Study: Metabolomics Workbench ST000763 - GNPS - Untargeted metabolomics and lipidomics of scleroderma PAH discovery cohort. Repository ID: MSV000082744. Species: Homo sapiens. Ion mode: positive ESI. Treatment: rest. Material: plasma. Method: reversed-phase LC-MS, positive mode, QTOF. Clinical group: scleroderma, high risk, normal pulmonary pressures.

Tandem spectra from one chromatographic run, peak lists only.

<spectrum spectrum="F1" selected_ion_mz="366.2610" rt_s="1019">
<mass>279.094 88.113 366.264 201.046 331.252 223.109</mass>
<rel>100 60 22 10 3 3</rel>
</spectrum>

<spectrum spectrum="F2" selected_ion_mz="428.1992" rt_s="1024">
<mass>102.128 428.199 88.114 338.861 356.873 367.934 323.953 367.995 100.112 345.988 324.038 60.083 271.155</mass>
<rel>100 95 84 7 6 6 6 5 4 4 3 3 3</rel>
</spectrum>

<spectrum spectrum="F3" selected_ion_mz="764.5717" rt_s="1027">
<mass>764.567 579.534 617.178 102.128 616.177 88.113</mass>
<rel>100 44 19 8 4 2</rel>
</spectrum>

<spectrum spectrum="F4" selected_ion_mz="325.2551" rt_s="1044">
<mass>88.113 238.155 223.108 242.186 264.989 283.175 127.089 196.144 84.082 224.174 208.168 224.107 222.977 102.127 265.000 266.150 267.162 266.187</mass>
<rel>100 16 13 12 7 7 6 6 6 5 4 4 4 3 3 3 3 3</rel>
</spectrum>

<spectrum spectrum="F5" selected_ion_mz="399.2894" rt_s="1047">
<mass>338.968 256.965 88.113 381.313 299.165 102.129 312.193 199.070 180.978 339.155 279.056 59.063 312.228</mass>
<rel>100 34 25 23 16 13 10 8 5 5 4 4 4</rel>
</spectrum>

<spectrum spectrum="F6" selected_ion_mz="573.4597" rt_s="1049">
<mass>573.464 59.063 513.250 412.358 513.198 453.186 413.253 88.113 513.274</mass>
<rel>100 20 2 2 1 1 1 1 1</rel>
</spectrum>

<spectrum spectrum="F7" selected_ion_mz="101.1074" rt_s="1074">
<mass>101.109 59.063 84.090 56.062 55.057 60.046 55.063</mass>
<rel>100 37 11 7 5 2 1</rel>
</spectrum>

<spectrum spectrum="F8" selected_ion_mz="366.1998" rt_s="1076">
<mass>279.095 366.203 88.113 201.045 223.106 324.193 282.182 286.902 296.919 283.176 241.135 263.018 283.209 324.174</mass>
<rel>100 46 31 13 9 7 7 6 6 4 4 3 3 3</rel>
</spectrum>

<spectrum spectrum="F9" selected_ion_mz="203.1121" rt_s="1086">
<mass>101.010 82.999 143.055 203.112 143.019 161.970 186.071 101.947 119.023 186.120 128.951 161.061 102.127 151.080 188.125 185.042 162.032</mass>
<rel>100 97 85 26 20 14 9 8 6 6 6 5 4 4 4 4 3</rel>
</spectrum>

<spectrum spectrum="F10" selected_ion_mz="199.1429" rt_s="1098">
<mass>199.143 157.974 98.976 158.012 157.099 129.104 113.989 98.962 139.084 140.001 180.978 139.016 138.972 116.949 84.084 97.037 85.943 97.992</mass>
<rel>100 55 44 24 23 14 13 13 12 8 7 7 6 5 5 5 4 4</rel>
</spectrum>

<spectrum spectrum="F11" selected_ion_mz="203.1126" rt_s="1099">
<mass>82.999 143.056 101.009 203.114 143.020 161.966 186.118 102.955 173.109 101.952 159.099 101.972 98.974</mass>
<rel>100 95 66 42 34 7 6 5 5 5 4 3 3</rel>
</spectrum>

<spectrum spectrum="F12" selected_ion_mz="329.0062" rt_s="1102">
<mass>98.985 329.005 252.998 174.992 176.988 251.001 270.141 102.129 80.974 88.112 59.065 162.930</mass>
<rel>100 96 51 42 25 20 10 5 4 4 3 3</rel>
</spectrum>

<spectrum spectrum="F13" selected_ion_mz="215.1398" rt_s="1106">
<mass>215.141 173.128 113.951 154.976 131.082 154.932 198.131 112.923 156.085 89.037 196.941 131.963 128.086 173.089 113.035 98.977 155.081 155.118</mass>
<rel>100 64 49 44 26 22 20 15 14 13 11 10 9 8 7 6 6 6</rel>
</spectrum>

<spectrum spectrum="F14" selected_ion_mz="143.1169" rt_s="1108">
<mass>59.063 101.108 143.118 84.082 102.093 60.048</mass>
<rel>100 82 68 40 13 4</rel>
</spectrum>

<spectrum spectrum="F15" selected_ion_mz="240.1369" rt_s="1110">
<mass>240.134 127.087 85.041 180.979 198.088 198.124 195.122 222.158 84.083 223.118 156.078 198.159 181.098 149.022 114.031 164.079 181.135 177.053</mass>
<rel>100 52 22 8 6 6 5 4 4 3 3 3 3 3 2 2 2 2</rel>
</spectrum>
